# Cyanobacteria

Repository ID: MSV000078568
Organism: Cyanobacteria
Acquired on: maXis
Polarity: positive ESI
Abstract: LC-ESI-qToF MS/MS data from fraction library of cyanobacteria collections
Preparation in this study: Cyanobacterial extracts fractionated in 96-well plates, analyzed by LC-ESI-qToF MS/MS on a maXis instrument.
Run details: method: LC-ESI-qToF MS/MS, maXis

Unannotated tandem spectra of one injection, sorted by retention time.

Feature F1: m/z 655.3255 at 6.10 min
595.286 Th, 9999
596.301 Th, 4283
627.300 Th, 3927
478.198 Th, 3111
338.180 Th, 2908
216.058 Th, 2805
342.273 Th, 2601
413.128 Th, 2601
505.367 Th, 2500
353.080 Th, 2448

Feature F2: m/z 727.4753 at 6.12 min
361.234 Th, 9999
385.233 Th, 9141
389.231 Th, 7495
391.192 Th, 7425
389.200 Th, 5284
390.255 Th, 5284
387.214 Th, 4356
176.079 Th, 3927
361.862 Th, 3785
386.221 Th, 3643

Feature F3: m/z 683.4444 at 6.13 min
361.232 Th, 9999
243.125 Th, 7330
378.151 Th, 7108
301.170 Th, 6223
229.158 Th, 6000
225.127 Th, 5778
262.102 Th, 5555
337.155 Th, 5555
399.062 Th, 5444
119.084 Th, 5333

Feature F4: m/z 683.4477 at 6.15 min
361.227 Th, 9999
343.147 Th, 4967
680.468 Th, 4295
433.141 Th, 4095
491.153 Th, 4027
345.161 Th, 3959
280.127 Th, 3490
231.139 Th, 3355
397.036 Th, 3355
409.087 Th, 3288

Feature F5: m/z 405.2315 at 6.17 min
252.991 Th, 9999
361.232 Th, 4196
170.038 Th, 4079
135.077 Th, 3736
189.019 Th, 3504
321.988 Th, 3217
309.203 Th, 3047
389.242 Th, 3047
263.158 Th, 2988
334.165 Th, 2874

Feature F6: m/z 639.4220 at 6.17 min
361.232 Th, 9999
362.235 Th, 3025
301.175 Th, 1361
363.241 Th, 940
361.154 Th, 819
302.184 Th, 808
215.083 Th, 675
427.349 Th, 675
287.147 Th, 627
301.138 Th, 627

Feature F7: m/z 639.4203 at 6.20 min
361.233 Th, 9999
619.428 Th, 3185
362.233 Th, 2778
301.174 Th, 2740
538.043 Th, 2297
109.100 Th, 2037
386.185 Th, 1964
553.284 Th, 1964
319.243 Th, 1890
474.656 Th, 1890

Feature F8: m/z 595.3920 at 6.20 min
231.078 Th, 9999
258.274 Th, 9866
177.100 Th, 7867
449.979 Th, 7201
592.943 Th, 7068
198.107 Th, 6668
226.943 Th, 6668
401.000 Th, 6668
361.239 Th, 6401
419.727 Th, 6268

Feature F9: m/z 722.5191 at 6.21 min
385.232 Th, 9999
361.232 Th, 2617
386.237 Th, 1838
386.298 Th, 1114
362.237 Th, 872
363.243 Th, 779
387.304 Th, 725
385.140 Th, 410
383.216 Th, 403
385.048 Th, 403

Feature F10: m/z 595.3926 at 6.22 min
279.178 Th, 9999
201.093 Th, 7312
525.312 Th, 7182
593.404 Th, 7052
394.028 Th, 6283
537.743 Th, 6283
452.079 Th, 6153
172.056 Th, 6028
331.170 Th, 6028
338.227 Th, 6028

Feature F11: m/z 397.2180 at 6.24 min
361.233 Th, 9999
362.236 Th, 2643
249.145 Th, 2238
363.247 Th, 1244
360.217 Th, 841
319.225 Th, 818
357.137 Th, 818
250.146 Th, 720
184.140 Th, 666
239.098 Th, 666

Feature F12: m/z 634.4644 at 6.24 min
361.228 Th, 9999
363.248 Th, 4482
456.976 Th, 3103
553.290 Th, 3103
319.222 Th, 2956
362.233 Th, 2759
631.315 Th, 2759
131.085 Th, 2610
208.177 Th, 2610
341.203 Th, 2561

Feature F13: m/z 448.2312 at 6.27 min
409.081 Th, 9999
411.249 Th, 7564
445.059 Th, 7478
387.199 Th, 5965
413.086 Th, 5461
212.121 Th, 5378
235.114 Th, 4873
315.195 Th, 4535
213.107 Th, 4452
174.083 Th, 4200

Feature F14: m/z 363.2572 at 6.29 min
361.234 Th, 9999
234.158 Th, 585
274.190 Th, 493
315.192 Th, 476
232.138 Th, 459
226.957 Th, 334
327.228 Th, 317
286.310 Th, 313
263.166 Th, 309
343.219 Th, 309

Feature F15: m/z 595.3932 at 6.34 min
537.280 Th, 9999
552.282 Th, 8839
538.282 Th, 7680
579.301 Th, 6430
565.285 Th, 6249
438.231 Th, 5893
469.249 Th, 5803
536.369 Th, 4909
537.231 Th, 4909
539.289 Th, 4909

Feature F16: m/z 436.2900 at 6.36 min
349.235 Th, 9999
366.238 Th, 3235
350.238 Th, 3032
308.196 Th, 2344
348.227 Th, 2297
254.150 Th, 1797
418.273 Th, 1765
185.076 Th, 1625
212.104 Th, 1452
390.237 Th, 1266

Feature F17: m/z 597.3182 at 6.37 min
595.378 Th, 9999
569.317 Th, 1796
509.265 Th, 1710
537.289 Th, 1207
569.272 Th, 1207
538.294 Th, 1178
566.292 Th, 1164
579.310 Th, 905
570.318 Th, 862
510.259 Th, 805

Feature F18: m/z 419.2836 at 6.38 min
417.261 Th, 9999
288.933 Th, 9514
333.163 Th, 9358
358.184 Th, 8873
171.078 Th, 8545
417.402 Th, 8388
350.190 Th, 8224
416.752 Th, 8060
187.068 Th, 7740
289.183 Th, 7740

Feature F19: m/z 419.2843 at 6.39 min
375.181 Th, 9999
333.164 Th, 9578
247.086 Th, 8166
220.933 Th, 7325
246.067 Th, 6900
297.274 Th, 6761
343.221 Th, 6761
334.165 Th, 6618
377.192 Th, 6618
408.203 Th, 6618

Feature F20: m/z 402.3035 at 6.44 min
315.251 Th, 9999
316.253 Th, 3786
314.243 Th, 2556
332.256 Th, 1618
399.322 Th, 1149
400.247 Th, 1149
235.185 Th, 1003
386.299 Th, 1003
288.105 Th, 971
274.218 Th, 954

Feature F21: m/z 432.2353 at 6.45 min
418.268 Th, 9999
390.245 Th, 8416
309.207 Th, 6898
310.179 Th, 6709
287.153 Th, 5253
326.207 Th, 5253
388.227 Th, 4811
148.105 Th, 3418
378.234 Th, 3355
297.175 Th, 3038

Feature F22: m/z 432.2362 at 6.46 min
363.249 Th, 9999
418.271 Th, 8819
390.236 Th, 8361
309.204 Th, 6401
298.175 Th, 5203
310.175 Th, 4377
350.205 Th, 3077
364.246 Th, 2974
388.231 Th, 2954
326.202 Th, 2416

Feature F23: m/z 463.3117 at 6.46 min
184.000 Th, 9999
460.910 Th, 6099
242.965 Th, 5412
375.188 Th, 3904
337.027 Th, 3357
245.118 Th, 3287
294.077 Th, 3083
318.220 Th, 3083
395.242 Th, 3083
219.100 Th, 2946

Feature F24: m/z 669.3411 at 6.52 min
609.297 Th, 9999
363.250 Th, 9770
597.308 Th, 9651
595.287 Th, 8021
641.284 Th, 7673
535.272 Th, 7440
623.282 Th, 7440
567.268 Th, 6629
536.292 Th, 6510
596.297 Th, 6277

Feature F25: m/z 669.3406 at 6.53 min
595.287 Th, 9999
596.294 Th, 5972
597.303 Th, 5748
290.209 Th, 5247
609.311 Th, 4978
535.266 Th, 4208
364.252 Th, 3756
363.251 Th, 3574
494.226 Th, 3484
360.289 Th, 3348

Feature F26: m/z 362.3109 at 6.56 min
344.291 Th, 9999
306.276 Th, 3156
360.281 Th, 2959
345.296 Th, 2405
242.209 Th, 2272
304.257 Th, 2219
280.226 Th, 1955
147.115 Th, 1677
275.198 Th, 1665
133.104 Th, 1559

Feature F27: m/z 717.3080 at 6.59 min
657.270 Th, 9999
658.268 Th, 6806
363.248 Th, 6387
378.294 Th, 6387
382.269 Th, 5965
535.256 Th, 5965
392.263 Th, 5547
497.973 Th, 5293
360.288 Th, 4958
316.224 Th, 4790

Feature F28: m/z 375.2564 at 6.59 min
276.192 Th, 9999
360.282 Th, 3005
277.191 Th, 1622
373.199 Th, 1184
206.117 Th, 1162
302.190 Th, 1140
283.136 Th, 1075
175.989 Th, 1053
264.189 Th, 1053
123.104 Th, 1031

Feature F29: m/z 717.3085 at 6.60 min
657.273 Th, 9999
382.268 Th, 7119
360.286 Th, 6391
363.246 Th, 6048
595.278 Th, 5217
378.292 Th, 4682
568.278 Th, 4341
563.260 Th, 4292
658.273 Th, 4195
623.276 Th, 3462

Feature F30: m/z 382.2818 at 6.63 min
341.211 Th, 9999
357.212 Th, 7133
263.127 Th, 6900
339.213 Th, 6201
380.231 Th, 5118
297.140 Th, 4885
263.228 Th, 4730
332.275 Th, 4341
146.118 Th, 4108
181.151 Th, 4031

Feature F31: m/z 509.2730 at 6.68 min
507.326 Th, 9999
474.310 Th, 1414
243.113 Th, 1091
135.080 Th, 1038
477.323 Th, 1002
307.892 Th, 984
277.187 Th, 912
295.127 Th, 912
197.150 Th, 894
270.108 Th, 894

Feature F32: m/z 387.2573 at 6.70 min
257.117 Th, 9999
385.177 Th, 5493
258.115 Th, 4974
385.244 Th, 4145
305.209 Th, 3989
324.325 Th, 3629
147.111 Th, 3006
325.186 Th, 2902
149.129 Th, 2799
299.206 Th, 2799

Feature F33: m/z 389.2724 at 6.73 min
387.249 Th, 9999
315.174 Th, 2443
320.227 Th, 1832
372.227 Th, 1578
349.309 Th, 1501
282.240 Th, 1450
316.175 Th, 1425
327.220 Th, 1425
345.266 Th, 1349
202.890 Th, 1272

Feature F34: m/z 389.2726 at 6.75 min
387.247 Th, 9999
345.237 Th, 4246
315.173 Th, 4116
371.222 Th, 2214
277.183 Th, 1693
328.960 Th, 1614
385.296 Th, 1589
372.137 Th, 1537
261.161 Th, 1510
359.201 Th, 1510

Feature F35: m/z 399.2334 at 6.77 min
363.249 Th, 9999
364.246 Th, 4320
207.102 Th, 2327
381.234 Th, 1910
249.143 Th, 1772
397.254 Th, 1745
396.271 Th, 1606
90.981 Th, 1579
199.150 Th, 1579
321.238 Th, 1579

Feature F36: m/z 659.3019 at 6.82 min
537.284 Th, 9999
566.269 Th, 5843
404.224 Th, 4717
349.182 Th, 4085
536.275 Th, 4085
360.187 Th, 3874
570.993 Th, 3874
657.267 Th, 3874
401.256 Th, 3803
559.250 Th, 3732

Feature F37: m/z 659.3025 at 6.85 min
566.287 Th, 9999
537.283 Th, 9331
562.286 Th, 6184
631.263 Th, 6030
631.283 Th, 5979
382.273 Th, 5619
539.289 Th, 4640
565.277 Th, 4588
538.287 Th, 4174
536.279 Th, 3917

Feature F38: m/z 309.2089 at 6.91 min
307.217 Th, 9999
221.151 Th, 7228
267.195 Th, 6436
257.208 Th, 5742
261.181 Th, 5147
149.092 Th, 4950
269.112 Th, 4555
158.964 Th, 4457
241.072 Th, 4061
160.877 Th, 3959

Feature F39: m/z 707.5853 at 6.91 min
382.271 Th, 9999
348.286 Th, 3742
383.274 Th, 2807
349.288 Th, 641
384.275 Th, 317

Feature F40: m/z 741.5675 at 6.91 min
382.271 Th, 9999
383.273 Th, 3288
348.287 Th, 1304
384.282 Th, 633
349.283 Th, 607
294.277 Th, 522
177.023 Th, 327
190.113 Th, 306
228.114 Th, 285
413.249 Th, 280

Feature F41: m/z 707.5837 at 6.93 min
382.271 Th, 9999
348.286 Th, 2776
383.274 Th, 2632
349.287 Th, 720
384.278 Th, 510

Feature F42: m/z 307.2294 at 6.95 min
305.157 Th, 9999
305.237 Th, 3989
289.195 Th, 2954
123.125 Th, 2642
259.162 Th, 2539
287.233 Th, 2332
293.750 Th, 2332
268.201 Th, 2124
131.080 Th, 2073
267.189 Th, 2073

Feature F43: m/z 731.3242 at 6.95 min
348.284 Th, 9999
657.274 Th, 5379
609.304 Th, 4307
535.267 Th, 3042
658.267 Th, 2458
349.289 Th, 2191
728.463 Th, 2191
410.257 Th, 2068
659.286 Th, 2068
637.289 Th, 1679

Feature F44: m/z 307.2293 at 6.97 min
305.155 Th, 9999
305.249 Th, 1646
193.124 Th, 1554
253.091 Th, 1554
133.100 Th, 1522
272.123 Th, 1522
267.190 Th, 1460
149.100 Th, 1429
149.034 Th, 1398
136.083 Th, 1367

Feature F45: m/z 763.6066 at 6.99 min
348.284 Th, 9999
438.296 Th, 6938
350.207 Th, 3984
439.299 Th, 1983
349.288 Th, 1936
420.286 Th, 1053
351.210 Th, 987
440.307 Th, 949
309.206 Th, 940
298.181 Th, 695

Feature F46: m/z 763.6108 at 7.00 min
438.295 Th, 9999
348.286 Th, 7714
439.300 Th, 2842
350.206 Th, 2163
349.290 Th, 1409
420.285 Th, 1322
351.206 Th, 1236
217.063 Th, 1075
310.172 Th, 1014
198.086 Th, 890

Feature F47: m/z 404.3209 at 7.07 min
316.223 Th, 9999
275.218 Th, 2737
386.300 Th, 2362
317.227 Th, 1927
315.218 Th, 1669
274.215 Th, 1587
276.226 Th, 1433
402.295 Th, 1399
264.195 Th, 1187
318.230 Th, 1128

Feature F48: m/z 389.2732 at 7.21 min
387.301 Th, 9999
310.210 Th, 6772
156.881 Th, 4707
210.186 Th, 4624
387.250 Th, 4624
211.137 Th, 4460
317.058 Th, 4460
288.228 Th, 4130
346.236 Th, 4130
319.205 Th, 4047

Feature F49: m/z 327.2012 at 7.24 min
294.276 Th, 9999
286.308 Th, 7788
183.126 Th, 3418
199.145 Th, 3418
261.085 Th, 3292
285.273 Th, 3292
125.100 Th, 3165
325.218 Th, 3102
218.152 Th, 2976
223.110 Th, 2913

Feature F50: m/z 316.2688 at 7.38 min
105.069 Th, 9999
122.094 Th, 8674
232.169 Th, 2471
204.141 Th, 2409
104.060 Th, 1657
286.000 Th, 1567
171.143 Th, 1536
158.961 Th, 1506
210.859 Th, 1506
106.075 Th, 1476

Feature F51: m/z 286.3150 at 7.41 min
284.333 Th, 9999
284.288 Th, 7710
227.886 Th, 6141
156.096 Th, 6019
244.110 Th, 6019
202.870 Th, 5781
227.063 Th, 5662
123.124 Th, 5540
141.159 Th, 5421
151.116 Th, 5299

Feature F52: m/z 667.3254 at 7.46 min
593.270 Th, 9999
537.246 Th, 9161
594.276 Th, 9055
578.231 Th, 8211
347.195 Th, 8106
601.080 Th, 7684
491.595 Th, 7156
595.290 Th, 7156
596.286 Th, 6635
565.279 Th, 6318

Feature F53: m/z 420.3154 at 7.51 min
417.276 Th, 9999
417.245 Th, 7764
301.755 Th, 6705
337.663 Th, 6471
122.094 Th, 6119
163.142 Th, 6002
373.290 Th, 5880
282.909 Th, 5763
393.305 Th, 5763
358.214 Th, 5646

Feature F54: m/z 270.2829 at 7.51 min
200.198 Th, 9999
102.100 Th, 4050
197.114 Th, 3555
46.069 Th, 3389
160.930 Th, 3389
201.203 Th, 3389
135.080 Th, 3307
160.138 Th, 3307
177.034 Th, 3224
181.122 Th, 3059

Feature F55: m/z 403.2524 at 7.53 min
304.224 Th, 9999
343.225 Th, 5961
317.177 Th, 4077
323.192 Th, 4038
401.324 Th, 3253
260.168 Th, 2589
274.155 Th, 2313
164.104 Th, 2275
368.309 Th, 2275
150.085 Th, 2235

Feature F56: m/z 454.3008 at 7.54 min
317.173 Th, 9999
221.019 Th, 9275
234.117 Th, 9275
209.154 Th, 8550
332.149 Th, 8367
451.310 Th, 8367
183.069 Th, 8184
229.104 Th, 8001
287.217 Th, 8001
369.718 Th, 7822

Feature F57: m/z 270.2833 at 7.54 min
200.193 Th, 9999
229.214 Th, 9333
131.085 Th, 8402
117.089 Th, 7066
145.104 Th, 6801
142.993 Th, 6666
201.200 Th, 6266
245.124 Th, 6135
267.169 Th, 6135
192.110 Th, 6000

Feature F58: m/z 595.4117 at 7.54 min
317.177 Th, 9999
318.179 Th, 2091
335.188 Th, 1727
336.182 Th, 1210
507.245 Th, 940
593.312 Th, 823
535.272 Th, 646
319.191 Th, 611
242.117 Th, 599
165.133 Th, 576

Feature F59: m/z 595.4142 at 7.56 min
317.177 Th, 9999
318.180 Th, 2614
335.190 Th, 2556
593.355 Th, 1710
536.245 Th, 1691
462.208 Th, 1368
312.206 Th, 1247
336.194 Th, 1207
321.167 Th, 1147
147.128 Th, 1127

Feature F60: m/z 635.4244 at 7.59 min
633.435 Th, 9999
279.191 Th, 2518
589.370 Th, 2444
333.164 Th, 2190
590.381 Th, 1296
280.196 Th, 1118
565.359 Th, 1103
281.194 Th, 1058
433.515 Th, 1043
377.230 Th, 924

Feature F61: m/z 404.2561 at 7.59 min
343.221 Th, 9999
267.161 Th, 2572
344.227 Th, 2553
274.151 Th, 1131
264.192 Th, 1085
285.172 Th, 1029
303.181 Th, 1019
248.185 Th, 916
362.299 Th, 907
229.216 Th, 842

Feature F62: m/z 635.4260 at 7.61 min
633.432 Th, 9999
377.228 Th, 3703
279.193 Th, 2353
333.166 Th, 1844
378.231 Th, 1525
589.368 Th, 1511
249.148 Th, 1203
359.227 Th, 1203
209.118 Th, 989
280.194 Th, 976

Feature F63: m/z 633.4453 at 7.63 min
279.191 Th, 9999
377.229 Th, 8090
378.231 Th, 3733
589.382 Th, 3689
631.418 Th, 2933
363.189 Th, 2799
585.326 Th, 2711
280.196 Th, 2666
179.063 Th, 2622
333.158 Th, 2622

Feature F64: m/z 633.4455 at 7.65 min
377.227 Th, 9999
279.189 Th, 7983
378.241 Th, 4221
617.423 Th, 3854
585.350 Th, 3119
360.217 Th, 2570
631.268 Th, 2478
281.144 Th, 2431
631.409 Th, 2431
334.209 Th, 2385

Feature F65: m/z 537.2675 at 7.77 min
323.652 Th, 9999
91.056 Th, 9514
502.275 Th, 9355
145.107 Th, 9033
468.258 Th, 9033
484.693 Th, 8548
149.097 Th, 8226
109.099 Th, 7582
176.122 Th, 7582
194.938 Th, 7582

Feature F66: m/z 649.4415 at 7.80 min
647.409 Th, 9999
307.187 Th, 7749
279.193 Th, 4958
631.413 Th, 4625
305.222 Th, 4541
375.218 Th, 3583
262.152 Th, 3166
603.381 Th, 3000
361.238 Th, 2791
347.208 Th, 2666

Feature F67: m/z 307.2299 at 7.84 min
305.155 Th, 9999
305.196 Th, 2415
265.081 Th, 1619
182.943 Th, 1567
293.740 Th, 1465
109.107 Th, 1439
259.252 Th, 1439
105.073 Th, 1414
197.145 Th, 1414
183.115 Th, 1362

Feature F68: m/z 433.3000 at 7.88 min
308.150 Th, 9999
226.949 Th, 9104
216.155 Th, 8926
283.150 Th, 8748
123.118 Th, 8571
307.170 Th, 8571
309.139 Th, 8037
299.197 Th, 7860
388.685 Th, 7498
400.136 Th, 7498

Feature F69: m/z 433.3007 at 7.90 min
308.140 Th, 9999
349.721 Th, 6444
343.275 Th, 6220
223.116 Th, 6000
155.992 Th, 5886
427.156 Th, 5886
149.097 Th, 5443
431.269 Th, 5443
235.117 Th, 5109
369.237 Th, 4890

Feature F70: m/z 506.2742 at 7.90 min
255.225 Th, 9999
491.445 Th, 5989
237.216 Th, 3906
219.210 Th, 3450
473.416 Th, 3450
85.887 Th, 3248
121.098 Th, 3095
278.205 Th, 3095
149.058 Th, 2994
258.099 Th, 2943

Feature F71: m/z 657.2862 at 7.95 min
578.285 Th, 9999
550.295 Th, 5018
579.294 Th, 4775
373.219 Th, 3878
373.178 Th, 3306
407.222 Th, 3100
307.219 Th, 2367
655.460 Th, 2326
655.367 Th, 2203
564.259 Th, 2162

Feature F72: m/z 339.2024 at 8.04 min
279.192 Th, 9999
236.116 Th, 2095
280.198 Th, 1985
270.969 Th, 1914
281.788 Th, 1914
160.113 Th, 1877
137.184 Th, 1842
319.219 Th, 1842
337.274 Th, 1805
293.208 Th, 1733

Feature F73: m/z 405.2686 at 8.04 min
345.239 Th, 9999
346.241 Th, 4800
135.117 Th, 4601
364.152 Th, 4334
403.238 Th, 4135
240.176 Th, 3932
149.131 Th, 3466
402.792 Th, 3466
137.163 Th, 3334
383.905 Th, 3200

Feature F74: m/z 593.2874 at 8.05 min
335.223 Th, 9999
550.251 Th, 6384
477.222 Th, 6295
277.178 Th, 5804
578.249 Th, 5491
564.273 Th, 4911
591.412 Th, 4466
289.179 Th, 4106
169.100 Th, 3928
505.212 Th, 3259

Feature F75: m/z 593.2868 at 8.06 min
578.249 Th, 9999
549.249 Th, 8172
550.256 Th, 5397
564.268 Th, 4694
521.251 Th, 4360
565.276 Th, 3447
579.258 Th, 3323
505.217 Th, 2866
506.221 Th, 2744
464.212 Th, 2652

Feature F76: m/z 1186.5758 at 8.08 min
593.274 Th, 9999
594.279 Th, 5170
595.283 Th, 2351
865.904 Th, 1067
438.164 Th, 1031
1058.398 Th, 904
659.275 Th, 850
578.249 Th, 832
1113.720 Th, 814
943.477 Th, 778

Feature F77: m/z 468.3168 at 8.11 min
466.534 Th, 9999
343.188 Th, 1053
78.933 Th, 871
202.093 Th, 853
206.143 Th, 835
265.962 Th, 817
153.094 Th, 780
301.175 Th, 762
358.304 Th, 762
161.094 Th, 744

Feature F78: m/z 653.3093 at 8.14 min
579.257 Th, 9999
580.270 Th, 5901
581.266 Th, 4774
619.285 Th, 4096
226.948 Th, 4065
459.215 Th, 3128
460.240 Th, 2742
650.429 Th, 2644
551.222 Th, 2354
591.263 Th, 2322

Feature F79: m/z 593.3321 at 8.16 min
282.189 Th, 9999
591.415 Th, 7408
125.094 Th, 6247
565.281 Th, 6069
348.141 Th, 5623
539.269 Th, 5267
285.187 Th, 5089
131.087 Th, 4910
443.388 Th, 4910
370.224 Th, 4821

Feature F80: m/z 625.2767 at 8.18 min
623.403 Th, 9999
565.243 Th, 9612
566.284 Th, 9612
522.240 Th, 8854
523.220 Th, 8660
466.237 Th, 8095
494.262 Th, 7043
566.252 Th, 6853
467.233 Th, 5998
538.261 Th, 5998

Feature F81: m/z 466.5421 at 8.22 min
159.112 Th, 9999
463.766 Th, 9820
308.182 Th, 9641
189.162 Th, 8037
379.957 Th, 7858
160.025 Th, 7322
199.089 Th, 7322
280.193 Th, 7322
353.236 Th, 7322
140.064 Th, 7143

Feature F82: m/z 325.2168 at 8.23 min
325.212 Th, 9999
277.216 Th, 3759
278.216 Th, 2275
286.304 Th, 1472
294.280 Th, 1180
323.313 Th, 1107
323.254 Th, 985
281.217 Th, 791
279.235 Th, 754
284.303 Th, 730

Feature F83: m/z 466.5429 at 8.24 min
463.769 Th, 9999
242.285 Th, 7692
464.284 Th, 6486
177.110 Th, 5276
439.745 Th, 5276
270.310 Th, 5167
207.030 Th, 4945
194.937 Th, 4836
285.983 Th, 4505
464.774 Th, 4396

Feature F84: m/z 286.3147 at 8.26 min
284.292 Th, 9999
228.229 Th, 1185
243.227 Th, 1149
268.297 Th, 924
117.089 Th, 670
175.013 Th, 437
256.146 Th, 430
189.157 Th, 409
186.079 Th, 402
199.108 Th, 388

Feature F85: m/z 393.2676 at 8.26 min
184.047 Th, 9999
148.077 Th, 8132
131.076 Th, 6265
167.025 Th, 5712
326.228 Th, 5494
336.162 Th, 5273
277.047 Th, 5055
131.046 Th, 4944
206.117 Th, 4835
139.050 Th, 4726

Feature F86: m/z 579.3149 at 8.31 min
521.250 Th, 9999
522.256 Th, 9629
334.129 Th, 6529
549.256 Th, 4898
421.198 Th, 3389
246.182 Th, 3181
525.246 Th, 2971
550.249 Th, 2846
303.147 Th, 2594
288.924 Th, 2553

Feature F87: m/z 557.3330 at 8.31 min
278.157 Th, 9999
133.100 Th, 3754
279.160 Th, 3402
175.145 Th, 2323
119.085 Th, 1929
280.163 Th, 1555
486.310 Th, 1265
228.165 Th, 1162
555.300 Th, 1162
111.028 Th, 1141

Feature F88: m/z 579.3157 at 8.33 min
521.255 Th, 9999
334.125 Th, 8037
549.240 Th, 6275
268.167 Th, 5618
332.108 Th, 4445
251.150 Th, 3790
577.373 Th, 3790
161.038 Th, 3724
428.222 Th, 3724
336.128 Th, 3528

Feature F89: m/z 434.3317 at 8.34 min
303.268 Th, 9999
217.098 Th, 9014
276.240 Th, 8520
167.072 Th, 8359
228.956 Th, 8194
375.312 Th, 8194
332.817 Th, 7865
91.056 Th, 7374
299.953 Th, 7374
371.257 Th, 6884

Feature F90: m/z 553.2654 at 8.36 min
551.358 Th, 9999
278.147 Th, 8331
226.946 Th, 6077
215.141 Th, 5981
294.166 Th, 5096
175.148 Th, 4804
524.009 Th, 4804
170.052 Th, 4704
257.032 Th, 4509
551.179 Th, 4509

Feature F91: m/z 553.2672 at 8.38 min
551.352 Th, 9999
299.197 Th, 3983
295.190 Th, 2629
504.186 Th, 2271
339.179 Th, 2111
320.230 Th, 2071
486.099 Th, 1911
159.110 Th, 1872
270.272 Th, 1872
277.179 Th, 1872

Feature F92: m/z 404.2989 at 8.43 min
105.067 Th, 9999
309.080 Th, 6001
319.194 Th, 5170
338.139 Th, 4833
360.761 Th, 4752
373.108 Th, 4752
169.098 Th, 4667
121.101 Th, 4586
288.919 Th, 4420
387.109 Th, 4168

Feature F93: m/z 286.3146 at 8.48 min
284.292 Th, 9999
268.310 Th, 5843
284.331 Th, 4761
161.097 Th, 2893
189.171 Th, 2832
221.152 Th, 2772
207.170 Th, 2652
269.314 Th, 2652
284.253 Th, 2531
127.146 Th, 2411

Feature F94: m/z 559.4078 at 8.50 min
557.382 Th, 9999
557.430 Th, 3146
349.196 Th, 2474
366.066 Th, 1944
207.095 Th, 1803
226.955 Th, 1732
265.150 Th, 1732
321.781 Th, 1732
356.115 Th, 1732
279.195 Th, 1697

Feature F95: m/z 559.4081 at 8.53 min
557.379 Th, 9999
422.889 Th, 1672
452.711 Th, 1530
333.237 Th, 1501
427.218 Th, 1473
299.037 Th, 1388
349.197 Th, 1388
407.998 Th, 1388
233.062 Th, 1332
320.233 Th, 1332

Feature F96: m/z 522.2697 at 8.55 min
462.239 Th, 9999
463.243 Th, 3169
464.237 Th, 3080
426.261 Th, 1490
404.278 Th, 1355
465.238 Th, 1284
184.051 Th, 911
150.093 Th, 817
166.087 Th, 623
262.145 Th, 405

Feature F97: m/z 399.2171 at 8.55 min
313.091 Th, 9999
161.881 Th, 9617
178.074 Th, 9052
311.353 Th, 9052
161.127 Th, 8866
357.151 Th, 8488
396.376 Th, 7546
243.073 Th, 7355
147.111 Th, 7168
359.131 Th, 6604

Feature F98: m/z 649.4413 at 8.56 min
354.281 Th, 9999
622.273 Th, 6435
279.194 Th, 5864
307.188 Th, 5807
647.447 Th, 5576
603.378 Th, 4541
519.240 Th, 4483
577.282 Th, 3564
208.117 Th, 3506
406.280 Th, 3391

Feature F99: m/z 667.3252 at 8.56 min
332.293 Th, 9999
333.296 Th, 3681
122.094 Th, 2095
354.282 Th, 1841
634.316 Th, 1621
560.280 Th, 1166
665.431 Th, 1030
533.294 Th, 980
548.239 Th, 912
623.288 Th, 912

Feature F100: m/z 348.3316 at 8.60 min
212.200 Th, 9999
224.201 Th, 8810
226.217 Th, 7539
254.247 Th, 5123
252.233 Th, 4876
240.227 Th, 4755
278.249 Th, 4713
250.218 Th, 4631
262.224 Th, 4097
233.222 Th, 3728
